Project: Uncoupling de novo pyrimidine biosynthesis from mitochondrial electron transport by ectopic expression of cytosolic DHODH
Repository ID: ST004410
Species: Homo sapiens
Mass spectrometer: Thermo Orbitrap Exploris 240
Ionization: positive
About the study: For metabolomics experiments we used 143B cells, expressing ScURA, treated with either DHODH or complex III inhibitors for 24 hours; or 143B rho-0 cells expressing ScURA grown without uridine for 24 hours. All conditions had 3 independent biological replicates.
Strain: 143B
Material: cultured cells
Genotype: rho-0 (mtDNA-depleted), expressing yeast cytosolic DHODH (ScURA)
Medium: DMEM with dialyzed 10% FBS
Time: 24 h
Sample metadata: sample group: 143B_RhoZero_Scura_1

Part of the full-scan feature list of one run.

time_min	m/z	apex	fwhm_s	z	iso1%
9.28	712.080	1.1e5	13	-	-
9.28	196.080	1.0e5	26	-	-
9.28	348.070	9.4e4	12	-	-
9.28	282.155	8.1e4	378	-	-
9.29	683.967	2.7e5	15	-	-
9.29	594.811	1.2e5	12	-	-
9.29	545.961	1.1e5	17	-	-
9.29	594.686	1.0e5	12	-	-
9.29	215.094	8.6e4	18	-	-
9.29	647.937	6.9e4	18	-	-
9.29	213.101	6.4e4	17	-	-
9.31	484.277	4.5e5	11	1	24
9.31	553.061	1.8e5	16	-	-
9.31	779.884	1.3e5	13	-	-
9.31	592.934	1.2e5	21	-	-
9.31	567.970	1.2e5	14	-	-
9.31	596.187	1.1e5	10	-	-
9.31	592.809	1.0e5	18	-	-
9.31	605.947	9.3e4	13	-	-
9.31	551.955	6.7e4	22	-	-
9.32	190.082	6.7e5	16	1	7
9.32	306.181	1.7e5	60	1	19
9.32	794.413	8.6e4	35	-	-
9.32	279.159	8.4e4	340	-	-
9.32	677.639	8.1e4	29	-	-
9.32	594.561	7.2e4	25	-	-
9.34	177.051	4.0e5	8	-	-
9.34	709.649	1.9e5	30	-	-
9.35	710.222	3.5e5	32	-	-
9.35	134.045	2.4e5	8	-	-
9.35	551.967	2.3e5	21	-	-
9.35	827.756	7.2e4	33	-	-
9.37	364.066	3.4e5	9	1	17
9.37	303.048	2.5e5	9	-	-
9.37	681.213	1.6e5	24	-	-
9.37	649.946	1.4e5	20	-	-
9.37	199.033	1.2e5	8	-	-
9.37	319.114	1.0e5	8	-	-
9.37	621.820	7.4e4	9	-	-
9.37	727.929	6.4e4	17	-	-
9.39	343.040	1.1e5	7	-	-
9.39	212.102	8.7e4	34	-	-
9.39	386.047	8.3e4	8	-	-
9.39	680.783	6.4e4	28	-	-
9.42	744.083	2.5e5	9	1	25
9.42	333.058	1.2e5	10	-	-
9.43	710.365	2.4e5	33	-	-
9.43	828.257	2.2e5	25	-	-
9.43	828.090	2.0e5	21	-	-
9.43	681.070	1.9e5	28	-	-
9.43	351.069	6.8e4	11	-	-
9.43	646.627	6.4e4	16	-	-
9.45	710.078	4.4e5	32	-	-
9.45	283.019	1.4e5	8	-	-
9.45	680.926	1.2e5	17	-	-
9.45	261.037	8.2e4	10	-	-
9.45	677.495	8.0e4	28	-	-
9.45	828.758	6.7e4	19	-	-
9.45	373.051	6.6e4	10	-	-
9.46	621.570	1.5e5	27	-	-
9.46	299.085	1.4e5	8	-	-
9.46	681.356	1.3e5	15	-	-
9.48	709.935	4.4e5	33	-	-
9.48	827.923	1.9e5	26	-	-
9.48	240.144	1.3e5	24	-	-
9.48	857.672	1.1e5	8	-	-
9.48	330.073	1.0e5	38	-	-
9.48	828.591	9.5e4	34	-	-
9.50	327.080	6.0e5	9	1	14
9.50	148.060	2.9e5	10	-	-
9.50	621.194	1.9e5	15	-	-
9.50	205.155	1.2e5	15	-	-
9.50	240.925	8.2e4	31	-	-
9.50	365.106	7.9e4	34	-	-
9.50	380.858	7.6e4	26	-	-
9.50	287.087	6.6e4	8	-	-
9.51	621.445	1.9e5	27	-	-
9.51	408.161	1.0e5	9	-	-
9.51	447.039	9.5e4	8	-	-
9.51	343.054	7.7e4	8	-	-
9.51	290.146	7.2e4	8	-	-
9.51	710.651	6.8e4	22	-	-
9.53	621.820	8.7e4	14	-	-
9.54	596.313	8.1e4	17	-	-
9.54	238.038	8.1e4	8	-	-
9.54	681.500	6.4e4	35	-	-
9.56	404.026	1.7e5	9	-	-
9.56	218.984	1.0e5	36	-	-
9.57	621.695	1.1e5	19	-	-
9.57	565.799	8.2e4	22	-	-
9.57	794.581	7.5e4	7	-	-
9.57	857.170	7.0e4	12	-	-
9.59	298.097	1.5e5	18	-	-
9.59	230.964	1.3e5	10	-	-
9.59	122.071	1.1e5	21	-	-
9.60	208.982	1.3e5	9	-	-
9.60	187.000	1.2e5	9	-	-
9.62	217.155	6.2e5	15	1	11
9.62	340.081	1.1e5	8	-	-
9.62	566.050	6.5e4	23	-	-
9.64	669.080	1.7e5	12	1	23
9.64	175.144	1.1e5	13	-	-
9.64	318.912	7.5e4	30	-	-
9.65	613.160	1.7e5	12	1	27
9.67	236.957	1.0e5	31	-	-
9.68	746.099	2.3e5	10	1	26
9.70	262.907	2.8e5	30	-	-
9.70	779.975	1.6e5	7	-	-
9.70	178.134	1.0e5	28	-	-
9.70	382.866	7.1e4	25	-	-
9.71	659.594	7.5e4	8	-	-
9.71	237.955	6.4e4	33	-	-
9.73	234.077	3.1e5	120	-	-
9.73	659.903	1.0e5	29	-	-
9.75	659.825	1.0e5	14	-	-
9.75	259.093	7.4e4	8	-	-
9.75	660.057	7.1e4	38	-	-
9.75	340.894	6.8e4	27	-	-
9.76	164.930	1.9e5	25	-	-
9.76	212.099	1.6e5	5	-	-
9.76	240.144	1.0e5	11	-	-
9.78	590.090	2.6e5	9	1	19
9.79	714.894	5.0e5	52	-	-
9.79	142.948	3.4e5	31	-	-
9.79	146.165	1.4e5	22	-	-
9.79	659.671	9.7e4	32	-	-
9.79	612.072	8.5e4	9	-	-
9.79	62.060	6.3e4	61	-	-
9.83	139.988	6.6e4	19	-	-
9.84	263.087	4.4e5	8	1	9
9.84	211.119	4.4e5	12	1	9
9.84	245.077	1.9e5	8	-	-
9.84	285.069	1.5e5	8	-	-
9.84	779.246	1.1e5	30	-	-
9.86	779.428	3.1e5	41	-	-
9.86	286.032	6.7e4	7	-	-
9.86	213.095	6.5e4	23	-	-
9.87	249.072	5.6e5	8	1	7
9.87	270.058	5.3e5	8	1	10
9.87	779.702	4.0e5	34	-	-
9.87	230.066	3.7e5	8	1	9
9.87	351.140	7.8e4	7	-	-
9.87	212.056	7.4e4	7	-	-
9.89	293.134	9.3e5	8	1	12
9.89	714.811	6.6e5	43	-	-
9.89	714.978	3.4e5	38	-	-
9.89	715.061	2.4e5	27	-	-
9.89	271.054	1.9e5	8	-	-
9.89	289.981	1.7e5	10	-	-
9.89	715.145	1.7e5	23	-	-
9.89	780.066	9.3e4	21	-	-
9.89	212.089	8.2e4	20	-	-
9.89	857.772	7.3e4	11	-	-
9.89	659.980	7.1e4	37	-	-
9.89	291.976	7.1e4	10	-	-
9.90	779.610	4.6e5	28	-	-
9.90	857.571	1.2e5	27	-	-
9.92	714.727	7.1e5	45	-	-
9.92	779.519	3.9e5	40	-	-
9.92	714.393	1.9e5	28	-	-
9.93	714.643	7.0e5	57	-	-
9.93	203.150	2.8e5	15	-	-
9.93	528.940	2.3e5	13	-	-
9.93	659.748	1.2e5	16	-	-
9.93	682.923	8.7e4	10	-	-
9.95	506.958	8.1e5	11	1	10
9.95	714.476	3.7e5	51	-	-
9.95	474.992	3.5e5	10	1	11
9.95	779.884	1.6e5	45	-	-
9.95	492.018	1.6e5	10	-	-
9.95	189.123	1.5e5	14	-	-
9.95	318.903	1.3e5	16	-	-
9.95	660.940	9.5e4	9	-	-
9.95	212.089	7.4e4	26	-	-
9.97	714.560	6.7e5	52	-	-
9.97	364.203	2.6e5	11	2	36
9.97	496.974	1.6e5	10	-	-
9.97	857.270	1.1e5	23	-	-
9.97	299.014	1.0e5	11	-	-
9.98	779.793	2.5e5	50	-	-
9.98	259.021	1.7e5	10	-	-
9.98	137.983	1.2e5	7	-	-
9.98	240.144	1.2e5	9	-	-
9.98	257.933	9.2e4	7	-	-
9.98	530.034	9.2e4	10	-	-
9.98	252.977	8.4e4	6	-	-
9.98	233.655	6.6e4	16	-	-
10.00	142.939	3.5e5	13	-	-
10.00	285.964	7.1e4	9	-	-
10.01	262.888	3.1e5	11	-	-
10.01	382.837	6.9e4	8	-	-
10.03	857.170	7.7e4	42	-	-
10.03	218.975	6.5e4	12	-	-
10.04	444.032	7.1e5	13	1	11
10.06	466.014	2.0e5	10	-	-
10.06	164.921	1.1e5	18	-	-
10.06	310.009	8.2e4	8	-	-
10.08	857.471	1.1e5	49	-	-
10.08	262.897	7.5e4	8	-	-
10.09	131.118	1.2e5	16	-	-
10.09	340.020	6.5e4	21	-	-
10.11	659.979	8.4e4	7	-	-
10.12	212.089	7.5e4	30	-	-
10.12	659.594	6.9e4	32	-	-
10.15	482.934	1.1e5	14	-	-
10.17	606.085	2.6e5	10	1	20
10.17	505.974	1.8e5	12	-	-
10.17	628.067	6.6e4	12	-	-
10.19	362.986	9.0e5	14	1	7
10.19	384.967	6.1e5	15	-	-
10.19	538.950	2.3e5	14	1	12
10.19	388.182	7.5e4	21	-	-
10.19	419.977	6.5e4	13	-	-
10.20	483.992	7.0e5	11	1	11
10.20	702.982	3.0e5	8	1	15
10.20	681.000	3.0e5	8	1	15
10.20	516.968	2.4e5	12	-	-
10.20	779.337	2.1e5	19	-	-
10.20	724.964	1.7e5	9	1	14
10.20	857.371	1.4e5	6	-	-
10.20	505.962	6.5e4	10	-	-
10.20	440.963	6.4e4	13	-	-
10.22	341.004	8.7e5	12	1	7
10.22	240.144	1.2e5	27	-	-
10.22	400.970	9.2e4	12	-	-
10.22	306.076	8.5e4	26	-	-
10.22	386.061	8.2e4	11	-	-
10.22	482.945	7.1e4	14	-	-
10.23	185.128	4.1e5	13	-	-
10.23	406.949	1.8e5	18	-	-
10.23	560.932	1.2e5	19	-	-
10.23	659.826	1.1e5	12	-	-
10.23	574.074	8.1e4	13	-	-
10.25	212.090	8.2e4	22	-	-
10.25	400.941	6.3e4	17	-	-
10.26	369.250	9.1e5	14	1	20
10.28	185.630	8.7e4	12	-	-
10.29	351.151	3.6e5	8	1	14
10.31	328.075	5.9e5	8	1	10
10.31	263.087	2.2e5	8	-	-
10.31	371.014	1.5e5	11	-	-
10.31	350.057	7.4e4	9	-	-
10.33	353.004	1.6e5	10	-	-
10.33	357.250	1.1e5	14	-	-
10.33	392.996	9.2e4	11	-	-
10.34	164.128	9.0e5	15	1	8
10.34	189.160	6.5e5	11	1	9
10.39	424.102	3.7e5	9	1	14
10.39	446.084	1.1e5	9	-	-
10.39	414.978	6.7e4	12	-	-
10.44	383.014	8.8e4	9	-	-
10.44	423.007	6.5e4	11	-	-
10.44	218.984	6.5e4	72	-	-
10.47	262.907	1.3e5	22	-	-
10.48	401.025	8.4e4	9	-	-
10.50	243.158	3.8e5	14	2	26
10.50	142.948	2.3e5	55	-	-
10.52	212.089	7.6e4	19	-	-
10.55	715.145	7.4e4	7	-	-
10.59	212.089	6.8e4	42	-	-
10.61	359.842	3.5e5	8	-	-
10.64	598.068	8.6e5	11	1	16
10.64	545.980	7.2e5	13	1	14
10.64	405.010	4.7e5	9	1	10
10.64	603.024	4.6e5	11	1	21
10.64	625.006	1.8e5	11	1	20
10.64	563.978	1.5e5	11	1	23
10.64	581.042	1.3e5	10	-	-
10.64	422.036	1.2e5	10	-	-
10.64	596.945	1.2e5	12	-	-
10.64	699.962	1.1e5	11	-	-
10.64	240.144	1.0e5	10	-	-
10.64	569.056	6.9e4	10	-	-
10.67	567.962	2.2e5	14	-	-
10.67	116.071	1.7e5	18	-	-
10.67	721.945	8.5e4	13	-	-
10.69	561.944	9.6e4	13	-	-
10.70	133.097	3.3e5	14	-	-
10.72	115.087	7.7e4	22	-	-
10.73	161.128	7.4e5	12	1	8
10.73	196.118	3.4e5	42	-	-
10.75	144.102	9.4e4	13	-	-
10.75	706.083	6.3e4	10	-	-
10.80	234.918	1.9e5	4	-	-
10.81	212.099	1.1e5	4	-	-
10.84	229.155	1.6e5	30	1	13
10.84	173.128	7.0e4	21	-	-
10.84	659.748	7.0e4	13	-	-
10.86	146.165	1.0e6	19	1	7
10.86	128.954	4.9e5	7	-	-
10.86	62.982	1.2e5	23	-	-
10.86	168.946	1.2e5	6	-	-
10.86	74.097	9.2e4	4	-	-
10.88	234.918	2.0e5	4	-	-
10.88	186.912	1.6e5	7	-	-
10.88	226.905	1.1e5	4	-	-
10.88	362.876	7.7e4	38	-	-
10.89	164.930	2.7e5	27	-	-
10.95	123.040	1.0e5	260	-	-
10.97	194.085	9.9e5	25	-	-
10.97	176.971	8.6e5	10	-	-
10.98	240.144	1.2e5	38	-	-
11.03	156.981	8.1e4	101	-	-
11.05	340.894	1.7e5	38	-	-
11.06	216.632	1.1e5	17	-	-
11.06	212.089	6.5e4	26	-	-
11.08	318.912	8.5e4	40	-	-
11.11	137.067	1.1e5	4	-	-
11.16	248.169	1.5e5	20	-	-
11.16	487.214	1.1e5	12	-	-
11.16	188.176	9.4e4	43	-	-
11.17	198.953	1.0e6	18	-	-
11.17	157.989	1.1e5	260	-	-
11.17	276.931	7.6e4	115	-	-
11.17	139.078	7.4e4	16	-	-
11.19	255.098	5.4e5	17	-	-
11.19	137.074	3.2e5	12	-	-
11.20	194.085	1.1e6	10	-	-
11.20	344.059	2.6e5	9	-	-
11.20	367.135	1.1e5	9	-	-
11.22	322.077	5.8e5	9	-	-
11.24	156.991	3.7e5	95	-	-
11.24	138.068	3.1e5	11	-	-
11.24	115.964	2.1e5	68	-	-
11.24	714.644	1.6e5	5	-	-
11.24	158.986	1.4e5	87	-	-
11.24	111.092	1.3e5	148	-	-
11.24	779.519	1.0e5	7	-	-
11.24	210.197	8.0e4	114	-	-
11.24	256.101	7.1e4	17	-	-
11.24	167.154	7.1e4	120	-	-
11.24	161.096	6.9e4	24	-	-
11.24	117.960	6.8e4	92	-	-
11.25	240.144	1.3e5	9	-	-
11.27	198.953	1.2e6	6	-	-
11.27	264.899	1.4e5	25	-	-
11.30	115.123	1.7e5	266	-	-
11.30	410.041	1.1e5	199	-	-
11.41	113.107	1.8e5	237	-	-
11.41	212.090	9.7e4	6	-	-
11.42	543.005	1.8e5	16	-	-
11.44	191.077	1.6e5	14	-	-
11.44	389.023	8.9e4	13	-	-
11.44	240.152	7.8e4	292	-	-
11.45	521.023	3.4e5	15	1	11
11.45	358.201	2.6e5	8	1	18
11.45	169.095	1.1e5	11	-	-
11.47	130.086	6.1e5	12	1	6
11.47	499.041	3.6e5	15	-	-
11.47	367.041	2.3e5	15	-	-
11.47	323.077	1.6e5	12	-	-
11.47	213.095	7.3e4	38	-	-
11.47	675.005	7.1e4	15	-	-
11.47	564.987	6.6e4	15	-	-
11.47	361.024	6.5e4	12	-	-
11.49	345.059	5.8e5	14	1	8
11.49	84.081	2.8e5	20	-	-
11.50	696.988	1.0e5	16	-	-
11.58	428.037	6.9e4	10	-	-
11.61	212.089	8.6e4	38	-	-
11.67	175.119	6.7e5	4	-	-
11.69	75.100	2.4e5	268	-	-
11.69	139.123	1.8e5	240	-	-
11.69	242.955	1.5e5	8	-	-
11.69	184.181	1.2e5	197	-	-
11.69	128.071	1.1e5	52	-	-
11.69	186.196	8.1e4	75	-	-
11.69	330.264	7.2e4	12	-	-
11.70	418.919	1.2e5	9	-	-
11.70	212.212	1.2e5	192	-	-
11.72	252.665	1.0e5	16	-	-
11.72	594.883	8.6e4	9	-	-
11.74	709.672	6.5e4	86	-	-
11.77	252.163	4.3e5	13	-	-
11.77	212.089	8.6e4	18	-	-
11.81	104.071	1.1e6	122	-	-
11.85	212.099	1.9e5	6	-	-
11.86	197.101	1.6e5	13	-	-
11.88	158.092	1.0e5	14	-	-
11.89	176.116	2.5e5	12	-	-
11.89	373.065	1.4e5	11	-	-
11.91	128.954	2.3e5	4	-	-
11.91	70.065	7.0e4	20	-	-
11.91	395.047	6.6e4	13	-	-
11.92	175.115	1.2e5	7	-	-
11.92	112.087	1.1e5	31	-	-
11.92	527.047	6.5e4	17	-	-
11.94	240.144	1.3e5	50	-	-
12.00	213.095	6.7e4	8	-	-
12.05	428.276	9.1e4	304	-	-
12.06	108.056	1.6e5	7	-	-
12.06	130.098	1.4e5	5	-	-
12.06	193.144	6.6e4	16	-	-
12.06	97.040	6.5e4	46	-	-
12.11	74.096	1.5e5	6	-	-
12.25	242.917	4.8e5	5	-	-
12.25	128.954	3.3e5	4	-	-
12.25	146.165	3.0e5	4	-	-
12.25	264.899	2.1e5	4	-	-
12.25	440.863	2.0e5	4	-	-
